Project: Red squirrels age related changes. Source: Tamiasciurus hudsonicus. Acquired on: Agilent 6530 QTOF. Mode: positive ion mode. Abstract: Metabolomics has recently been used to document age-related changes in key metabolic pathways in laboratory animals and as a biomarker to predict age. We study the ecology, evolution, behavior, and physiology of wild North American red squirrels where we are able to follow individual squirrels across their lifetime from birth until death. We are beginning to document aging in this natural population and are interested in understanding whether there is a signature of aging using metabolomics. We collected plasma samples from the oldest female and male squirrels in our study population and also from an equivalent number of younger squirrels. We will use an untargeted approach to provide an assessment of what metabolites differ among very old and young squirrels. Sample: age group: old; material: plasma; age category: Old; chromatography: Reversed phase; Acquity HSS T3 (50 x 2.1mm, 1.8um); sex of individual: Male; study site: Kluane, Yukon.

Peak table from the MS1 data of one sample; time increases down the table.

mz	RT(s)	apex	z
504.307	1313	1.6e4	1
287.626	1313	9.3e3	2
556.283	1313	4.7e3	-
288.624	1313	4.4e3	-
426.755	1313	3.6e3	-
427.764	1313	1.2e4	2
337.206	1313	9.9e3	-
299.261	1313	7.3e3	-
331.260	1313	6.2e3	-
453.301	1313	4.6e3	-
266.640	1314	7.2e3	-
940.496	1314	5.0e3	1
801.403	1315	1.8e4	1
121.051	1315	1.3e4	-
813.354	1315	1.2e4	-
289.244	1315	9.0e3	-
811.358	1315	6.7e3	-
776.414	1315	6.4e3	1
815.355	1315	6.1e3	1
823.385	1315	5.6e3	1
810.353	1315	4.2e3	-
348.276	1315	3.8e3	-
916.499	1316	4.3e3	1
266.640	1317	1.4e4	-
351.252	1317	3.5e3	-
228.233	1318	6.0e3	-
406.296	1318	4.8e3	-
368.277	1318	3.6e3	-
303.232	1318	3.2e3	-
453.300	1318	1.4e4	-
305.248	1318	1.0e4	1
307.228	1318	9.2e3	1
455.297	1318	5.5e3	-
167.013	1318	4.6e3	-
126.985	1318	4.5e3	-
158.999	1318	3.9e3	-
503.326	1318	3.3e3	-
327.240	1318	3.2e3	-
279.232	1319	1.6e4	-
345.241	1319	6.5e3	-
537.339	1319	4.2e3	-
465.306	1319	3.4e3	-
600.282	1320	7.4e3	1
428.771	1320	5.0e3	-
487.322	1320	4.0e3	-
581.366	1320	3.5e3	-
287.133	1320	5.1e3	-
270.279	1320	4.4e3	-
610.305	1320	4.1e3	-
427.764	1320	3.6e3	-
798.977	1321	2.2e4	2
801.984	1321	1.7e4	2
548.308	1321	1.6e4	-
287.633	1321	1.3e4	2
289.632	1321	1.1e4	-
547.301	1321	9.6e3	2
548.800	1321	8.3e3	2
604.294	1321	7.8e3	1
807.962	1321	5.6e3	2
558.295	1321	5.5e3	2
546.795	1321	5.0e3	-
806.962	1321	4.4e3	2
573.305	1321	4.3e3	2
813.982	1321	4.9e3	2
184.072	1321	4.7e3	-
531.335	1321	4.0e3	-
551.313	1322	1.3e4	2
518.312	1322	7.2e3	1
997.624	1322	6.7e3	1
810.974	1322	6.0e3	2
779.968	1322	5.0e3	2
559.299	1322	4.7e3	2
625.386	1322	3.5e3	1
301.216	1322	1.6e4	-
290.136	1322	4.9e3	-
560.300	1322	4.8e3	-
529.294	1322	4.2e3	-
518.795	1322	3.4e3	-
561.305	1322	3.2e3	-
500.276	1323	2.0e4	-
260.639	1323	2.0e4	2
501.285	1323	7.1e3	-
530.293	1323	6.0e3	2
300.633	1323	5.7e3	2
563.314	1323	4.6e3	-
269.626	1323	3.6e3	-
361.236	1323	3.4e3	-
382.272	1323	2.1e4	1
590.322	1323	1.2e4	1
258.624	1323	7.9e3	2
287.236	1323	7.6e3	-
531.341	1323	4.4e3	-
303.647	1323	3.8e3	-
524.278	1324	1.3e4	1
454.329	1324	7.6e3	-
401.203	1324	4.2e3	-
585.343	1324	4.1e3	-
270.624	1324	7.2e3	-
380.333	1324	4.0e3	-
141.959	1325	1.5e4	-
526.296	1325	1.4e4	1
508.340	1325	1.0e4	1
182.983	1325	3.7e3	-
142.988	1325	3.2e3	-
99.969	1325	8.7e3	-
140.994	1325	7.8e3	-
331.231	1325	7.5e3	-
140.961	1325	3.2e3	-
184.985	1326	2.2e4	-
424.363	1326	1.2e4	1
145.955	1326	1.1e4	-
253.183	1326	9.9e3	-
186.981	1326	9.0e3	1
398.363	1326	8.3e3	-
407.336	1326	7.1e3	1
335.253	1326	5.6e3	-
116.986	1326	5.4e3	-
459.312	1326	3.8e3	-
239.150	1326	3.3e3	-
101.965	1326	3.2e3	-
299.258	1326	1.8e4	-
451.361	1326	1.1e4	1
278.248	1326	1.1e4	-
419.280	1326	5.8e3	1
245.161	1326	4.0e3	-
535.324	1326	3.2e3	1
512.416	1327	1.8e4	-
428.772	1327	4.7e3	-
801.986	1327	1.5e4	2
289.632	1327	1.1e4	-
287.634	1327	1.1e4	-
546.797	1327	7.9e3	-
547.799	1327	6.9e3	-
558.298	1327	6.3e3	-
604.296	1327	6.2e3	-
559.300	1327	4.5e3	-
287.132	1327	4.5e3	-
271.658	1327	3.3e3	-
807.965	1328	1.3e4	2
806.964	1328	7.7e3	2
809.463	1328	6.0e3	-
806.463	1328	3.7e3	-
810.977	1328	9.6e3	2
820.467	1328	3.4e3	2
283.263	1330	2.0e4	1
560.299	1330	6.1e3	2
556.442	1330	4.9e3	1
563.312	1330	4.2e3	2
819.964	1330	4.1e3	1
822.978	1330	4.1e3	2
561.397	1330	1.8e4	1
551.813	1330	1.0e4	-
590.323	1330	8.8e3	-
518.793	1330	4.4e3	-
429.779	1330	3.9e3	-
265.252	1330	3.8e3	-
300.635	1330	3.6e3	-
526.296	1331	2.2e4	-
605.423	1331	8.2e3	1
955.576	1331	7.0e3	1
979.579	1331	6.3e3	1
530.794	1331	4.3e3	-
995.611	1331	1.1e4	-
786.976	1331	8.8e3	2
377.237	1331	5.1e3	1
258.624	1331	5.1e3	-
184.074	1331	4.6e3	-
649.449	1331	3.6e3	1
269.247	1331	3.5e3	-
790.975	1331	3.2e3	2
419.277	1332	2.2e4	1
524.284	1332	1.8e4	1
515.312	1332	1.4e4	2
536.301	1332	8.0e3	2
777.975	1332	7.7e3	-
774.975	1332	7.3e3	2
535.314	1332	5.1e3	-
399.221	1332	5.0e3	-
762.977	1332	4.0e3	2
783.966	1332	3.5e3	1
538.296	1332	3.2e3	-
276.633	1332	5.9e3	-
275.634	1332	4.1e3	-
458.348	1333	1.7e4	1
454.294	1333	1.4e4	1
441.320	1333	8.1e3	1
393.232	1333	1.7e4	-
357.217	1333	1.1e4	1
531.327	1333	1.1e4	1
868.565	1333	6.2e3	1
254.247	1333	5.8e3	-
273.647	1333	4.7e3	-
476.281	1333	3.4e3	-
485.346	1334	1.7e4	1
410.257	1334	1.2e4	-
373.236	1334	9.1e3	1
305.247	1334	5.2e3	-
262.151	1334	5.1e3	-
297.240	1334	4.8e3	1
333.245	1334	4.6e3	-
600.282	1334	3.6e3	-
319.227	1334	3.4e3	-
353.176	1334	1.4e4	1
294.175	1334	8.5e3	-
480.342	1334	5.8e3	1
570.346	1334	5.5e3	-
486.349	1334	5.2e3	-
312.148	1334	4.5e3	-
307.240	1334	3.4e3	-
438.294	1334	3.2e3	-
292.655	1335	1.1e4	2
613.333	1335	5.3e3	-
301.642	1335	3.2e3	-
184.986	1335	2.1e4	1
306.179	1335	1.1e4	2
145.955	1335	9.6e3	-
284.165	1335	8.0e3	2
99.970	1335	7.8e3	-
140.995	1335	7.1e3	-
513.357	1335	6.2e3	-
657.358	1335	5.6e3	-
167.013	1335	3.7e3	-
701.395	1335	3.5e3	-
101.965	1335	3.3e3	-
365.270	1336	1.9e4	1
347.259	1336	1.4e4	1
141.959	1336	1.1e4	-
116.986	1336	4.4e3	-
355.183	1336	4.1e3	-
398.218	1336	3.8e3	-
403.223	1336	3.7e3	-
617.427	1336	2.2e4	1
311.224	1336	2.2e4	1
263.238	1336	1.4e4	1
397.238	1336	1.2e4	2
396.209	1336	1.1e4	-
313.273	1336	9.9e3	-
328.192	1336	9.9e3	2
330.242	1336	7.5e3	-
340.285	1336	5.1e3	-
428.770	1336	4.3e3	-
561.379	1336	4.0e3	-
329.242	1336	3.8e3	-
363.258	1336	3.7e3	-
468.353	1336	3.2e3	-
661.454	1337	1.6e4	1
308.260	1337	1.2e4	-
425.759	1337	5.7e3	-
419.755	1337	5.4e3	-
372.219	1337	5.2e3	2
441.771	1337	4.4e3	-
438.785	1337	4.1e3	-
570.356	1337	1.7e4	1
276.634	1337	1.5e4	-
765.987	1337	1.4e4	1
810.557	1337	1.2e4	1
297.148	1337	1.1e4	2
705.479	1337	1.0e4	1
749.505	1337	6.9e3	1
275.634	1337	6.5e3	-
743.433	1337	4.0e3	1
699.407	1337	3.7e3	1
526.806	1337	3.7e3	-
296.148	1337	3.2e3	-
771.964	1338	1.9e4	1
770.964	1338	7.6e3	-
523.802	1338	5.6e3	-
774.481	1338	3.8e3	-
478.326	1338	7.8e3	1
793.529	1338	4.6e3	1
516.313	1339	1.1e4	-
854.583	1339	6.1e3	1
949.623	1340	2.0e4	1
903.565	1340	2.0e4	1
947.590	1340	1.4e4	1
898.609	1340	4.4e3	1
775.984	1340	9.1e3	2
971.606	1340	6.5e3	1
277.632	1340	6.3e3	2
778.992	1340	4.7e3	2
784.969	1340	4.1e3	2
803.361	1340	4.0e3	-
611.310	1340	3.6e3	-
963.664	1340	3.3e3	1
975.639	1341	7.4e3	1
528.821	1341	6.8e3	-
476.276	1341	6.6e3	-
537.305	1341	6.3e3	-
468.347	1341	6.2e3	1
298.146	1341	4.9e3	2
847.385	1341	4.4e3	1
417.754	1341	4.4e3	2
277.135	1341	4.3e3	-
699.364	1341	4.2e3	-
655.338	1341	4.0e3	-
891.413	1341	3.9e3	1
538.307	1341	3.7e3	2
494.297	1341	3.7e3	-
935.432	1341	3.7e3	1
798.463	1341	3.3e3	2
480.309	1341	2.1e4	-
549.329	1341	1.0e4	-
787.985	1341	1.0e4	2
507.313	1341	9.6e3	-
485.294	1341	5.5e3	2
790.989	1341	5.0e3	2
796.969	1341	4.9e3	2
800.986	1341	4.8e3	2
997.622	1341	3.7e3	-
526.829	1341	3.5e3	-
504.826	1341	3.4e3	-
529.817	1341	3.4e3	-
301.641	1342	8.8e3	2
463.285	1342	5.8e3	1
549.807	1342	5.8e3	2
813.490	1342	4.5e3	2
300.641	1342	4.0e3	-
815.995	1342	3.4e3	-
526.297	1342	9.2e3	-
565.333	1342	7.7e3	1
307.195	1342	7.5e3	1
565.826	1342	4.8e3	2
302.641	1342	3.9e3	-
341.267	1343	1.7e4	1
534.352	1343	1.2e4	-
329.178	1343	8.1e3	1
349.272	1343	5.1e3	-
586.310	1343	4.7e3	-
462.297	1343	4.5e3	-
305.244	1343	4.0e3	-
184.985	1343	2.2e4	-
84.960	1343	2.1e4	-
304.655	1343	1.7e4	2
521.340	1343	1.2e4	-
145.954	1343	1.1e4	-
99.969	1343	9.8e3	-
186.981	1343	9.6e3	-
141.959	1343	8.8e3	-
309.239	1343	7.7e3	-
140.995	1343	7.5e3	-
313.642	1343	4.7e3	-
269.243	1343	4.6e3	-
577.326	1343	4.5e3	-
477.315	1343	3.8e3	-
380.335	1343	3.8e3	-
399.305	1343	3.8e3	-
101.965	1343	3.4e3	-
585.316	1343	3.3e3	-
371.294	1344	1.4e4	-
263.237	1344	8.2e3	-
335.256	1344	6.2e3	-
363.309	1344	4.7e3	-
443.334	1344	4.4e3	-
487.353	1344	4.2e3	1
566.347	1344	4.1e3	-
159.609	1344	4.1e3	-
116.986	1344	3.8e3	-
602.291	1344	3.7e3	1
168.982	1344	3.3e3	-
283.261	1344	3.3e3	-
506.359	1344	2.1e4	-
343.192	1344	1.3e4	-
424.361	1344	6.2e3	-
562.318	1344	4.4e3	1
553.327	1345	7.6e3	2
468.388	1345	5.5e3	-
609.397	1345	5.5e3	-
625.454	1345	5.2e3	-
552.821	1345	4.9e3	-
814.496	1345	3.5e3	-
551.316	1345	2.0e4	2
809.986	1345	6.7e3	2
548.814	1345	4.7e3	-
653.422	1345	4.4e3	1
803.999	1345	3.7e3	2
697.448	1345	3.2e3	-
517.372	1346	2.2e4	-
810.988	1346	1.7e4	2
549.816	1346	5.6e3	-
809.489	1346	3.5e3	-
561.397	1347	1.9e4	1
803.504	1347	6.6e3	-
556.440	1347	5.1e3	-
550.816	1347	1.9e4	-
354.410	1347	1.7e4	1
605.423	1347	1.5e4	1
649.448	1347	1.2e4	1
780.977	1347	6.3e3	1
737.505	1347	5.1e3	1
600.467	1347	3.6e3	-
290.640	1348	1.4e4	2
693.476	1348	8.2e3	1
520.808	1348	8.2e3	-
529.302	1348	6.7e3	-
552.816	1348	3.6e3	-
291.141	1348	3.3e3	-
959.610	1348	3.2e3	1
288.641	1348	1.0e4	-
606.308	1348	6.8e3	1
409.239	1348	5.1e3	1
